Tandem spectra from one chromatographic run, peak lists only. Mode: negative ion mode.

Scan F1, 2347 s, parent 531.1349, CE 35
strong (>30%): 488.186
medium (5-30%): 514.371

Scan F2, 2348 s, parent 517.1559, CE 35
strong (>30%): 473.245 499.197
medium (5-30%): 178.987 235.069 337.187 341.252 343.215 455.196

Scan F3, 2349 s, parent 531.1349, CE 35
strong (>30%): 487.304

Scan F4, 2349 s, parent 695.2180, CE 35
strong (>30%): 309.136 327.204 339.168
medium (5-30%): 297.207 312.154 324.152
weak (<5%): 294.228 337.167

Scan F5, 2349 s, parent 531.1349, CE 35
strong (>30%): 488.192
medium (5-30%): 445.171
weak (<5%): 452.327

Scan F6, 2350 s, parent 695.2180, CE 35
strong (>30%): 309.174 327.178 339.151
medium (5-30%): 297.173 310.157 312.190 324.151 325.213 328.278 340.263
weak (<5%): 337.200 357.201

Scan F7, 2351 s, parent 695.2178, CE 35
strong (>30%): 309.185 327.238 339.273
medium (5-30%): 297.202 312.120 324.193
weak (<5%): 337.139 357.136

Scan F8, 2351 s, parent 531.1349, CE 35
strong (>30%): 487.314

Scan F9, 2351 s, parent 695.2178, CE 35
strong (>30%): 309.087 327.157 339.134
medium (5-30%): 297.136 310.181 312.258 324.156 325.238 328.262 340.205
weak (<5%): 337.153

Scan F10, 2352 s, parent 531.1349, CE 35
strong (>30%): 488.259
medium (5-30%): 445.478 514.307
weak (<5%): 487.278

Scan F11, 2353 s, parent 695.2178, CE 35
strong (>30%): 309.094 327.173 339.155
medium (5-30%): 297.240 312.153 324.241 357.235
weak (<5%): 279.189 337.169

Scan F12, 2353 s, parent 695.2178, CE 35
strong (>30%): 309.098 327.163 339.190
medium (5-30%): 297.182 310.154 312.202 324.209 325.260 328.202 340.262
weak (<5%): 357.198

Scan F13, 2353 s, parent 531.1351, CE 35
strong (>30%): 487.283

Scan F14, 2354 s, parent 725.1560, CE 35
strong (>30%): 387.256
medium (5-30%): 273.332 313.210 367.212 389.307 399.267 417.025 475.273 510.548 519.380 524.363 545.241 563.270 577.477 578.758 585.312 604.148 609.310 637.612 651.351 680.538 681.269 707.048
weak (<5%): 336.967 345.108 468.770 470.185 472.161 549.544 562.275 695.332 706.215

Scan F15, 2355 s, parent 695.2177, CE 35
strong (>30%): 309.195 327.230 339.219
medium (5-30%): 312.168 324.144 337.166

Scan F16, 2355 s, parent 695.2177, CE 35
strong (>30%): 309.204 327.152 339.158
medium (5-30%): 297.249 310.281 312.200 324.194 325.256 328.264 340.162

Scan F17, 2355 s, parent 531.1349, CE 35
strong (>30%): 487.299
medium (5-30%): 253.085 355.086 444.212 450.966 485.292 499.763 513.069
weak (<5%): 174.870 305.876 369.313 469.209

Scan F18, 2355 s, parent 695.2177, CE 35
strong (>30%): 310.147 327.209 328.185 339.186 340.183
medium (5-30%): 297.275 298.238 308.331 309.192 311.267 312.165 313.249 324.172 325.143 326.248 329.149 341.279
weak (<5%): 280.121 294.176 337.174

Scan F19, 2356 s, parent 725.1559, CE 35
strong (>30%): 387.238 681.416 707.139
medium (5-30%): 233.020 303.025 313.128 314.335 343.203 353.241 358.161 364.372 410.335 412.131 484.194 519.468 561.586 563.476 565.143 580.640 592.792 595.087 603.742 625.045 634.378 642.398 643.470 645.501 662.188 665.133 675.024 679.422 680.438 690.966 702.442 704.458 708.588

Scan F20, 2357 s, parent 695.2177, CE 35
strong (>30%): 309.175 324.137 327.175 339.257
medium (5-30%): 297.237 312.194
weak (<5%): 337.178 357.151

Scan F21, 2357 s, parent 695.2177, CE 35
strong (>30%): 309.101 327.168 339.131
medium (5-30%): 297.226 310.160 312.136 324.142 325.219 328.177 340.170
weak (<5%): 279.217 357.145

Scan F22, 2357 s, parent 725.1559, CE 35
strong (>30%): 313.162 387.136 411.957 636.585 680.778 706.578
medium (5-30%): 216.889 271.133 310.241 312.256 314.318 323.248 333.139 337.165 343.183 410.167 453.237 454.471 470.990 477.333 489.540 519.326 523.473 533.371 549.314 571.539 595.256 609.539 629.743 635.279 638.818 653.538 663.123 681.611 693.058 704.327

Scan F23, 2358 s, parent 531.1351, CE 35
strong (>30%): 487.245
medium (5-30%): 179.159 191.169 305.116 392.390 399.272 482.970 485.560 495.394 513.180
weak (<5%): 291.279 445.320 514.148

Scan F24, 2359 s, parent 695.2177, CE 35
strong (>30%): 309.189 327.169 339.131
medium (5-30%): 297.224 312.206 324.230

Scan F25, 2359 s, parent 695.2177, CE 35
strong (>30%): 309.109 327.147 328.163 339.150 340.238
medium (5-30%): 294.206 310.225 312.198 324.104 325.139
weak (<5%): 297.138 337.123

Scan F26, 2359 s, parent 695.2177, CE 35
strong (>30%): 309.157 310.139 327.236 328.197 339.164 340.164
medium (5-30%): 279.111 297.236 298.187 311.193 312.250 313.199 324.134 325.188 326.226 329.187 341.147
weak (<5%): 294.160 295.227

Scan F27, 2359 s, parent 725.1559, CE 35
strong (>30%): 387.238 563.152 707.459
medium (5-30%): 284.910 301.260 312.239 313.340 369.224 375.418 411.174 412.271 439.415 494.406 508.250 525.518 533.387 548.257 549.224 559.570 576.899 595.412 611.408 619.237 621.445 635.724 636.888 638.259 650.516 661.255 675.487 680.426 681.277 692.467 693.327 706.516
weak (<5%): 314.083

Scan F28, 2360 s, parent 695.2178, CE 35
strong (>30%): 309.164 327.148 339.158
medium (5-30%): 297.084 312.209 324.120 357.188
weak (<5%): 337.258

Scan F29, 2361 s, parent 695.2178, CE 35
strong (>30%): 309.180 324.165 327.143 328.226 339.110 340.186
medium (5-30%): 297.218 310.260 312.144 313.272 325.118 337.181 357.192
weak (<5%): 294.210

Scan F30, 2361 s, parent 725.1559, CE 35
strong (>30%): 311.076 387.294 481.326 595.668 646.251 651.769 661.429 681.245 695.446 706.356
medium (5-30%): 310.042 313.286 314.284 369.140 376.954 386.270 423.004 427.487 519.182 531.432 547.159 548.828 551.141 557.446 563.243 590.911 596.547 608.513 610.938 650.276 659.036 679.075 680.469 683.447 704.569 707.299

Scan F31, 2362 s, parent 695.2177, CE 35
strong (>30%): 309.126 327.140 339.228
medium (5-30%): 297.202 312.219 324.213
weak (<5%): 294.284 337.094

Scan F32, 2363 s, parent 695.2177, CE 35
strong (>30%): 309.207 327.156 339.150
medium (5-30%): 297.048 310.221 312.130 324.201 325.269 328.189 340.175
weak (<5%): 279.183 337.251

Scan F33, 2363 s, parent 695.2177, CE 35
strong (>30%): 309.081 310.154 325.204 327.195 328.184 339.209 340.155
medium (5-30%): 294.144 295.167 297.137 311.175 312.248 313.271 324.107 326.270 329.259 341.223
weak (<5%): 279.056 298.092 358.187

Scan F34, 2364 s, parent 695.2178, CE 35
strong (>30%): 309.133 327.131 339.168
medium (5-30%): 297.273 312.230 324.200
weak (<5%): 279.054

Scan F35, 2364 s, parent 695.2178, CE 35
strong (>30%): 309.163 327.158 328.166 339.165 340.223
medium (5-30%): 297.169 310.176 312.106 324.160 325.244 337.101 357.304

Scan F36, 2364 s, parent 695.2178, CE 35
strong (>30%): 310.179 327.176 328.177 339.171 340.161
medium (5-30%): 297.180 309.161 311.222 312.161 313.258 324.168 325.148 326.253 329.212 341.231
weak (<5%): 295.214 298.264 337.071

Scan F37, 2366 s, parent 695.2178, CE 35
strong (>30%): 309.099 327.138 339.154
medium (5-30%): 279.079 294.112 297.144 312.234 324.162
weak (<5%): 337.109

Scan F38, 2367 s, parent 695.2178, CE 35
strong (>30%): 310.134 327.190 328.187 339.197 340.149
medium (5-30%): 297.164 298.116 309.170 311.124 312.181 313.142 324.136 325.177 326.264 329.281 341.153
weak (<5%): 279.179 294.079 295.198

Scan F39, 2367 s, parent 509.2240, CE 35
strong (>30%): 463.307

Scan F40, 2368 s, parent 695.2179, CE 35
strong (>30%): 309.098 324.176 327.145 339.181
medium (5-30%): 297.189 312.269

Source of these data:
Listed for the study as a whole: Petroselinum crispum, blank sample
Instrument: LTQ-FT (Thermo Fisher Scientific)
This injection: cultivar: Paramount; treatment: cultivation shelf grown; organism: Petroselinum crispum; tissue: root
Title: LC-MS analysis of parsley
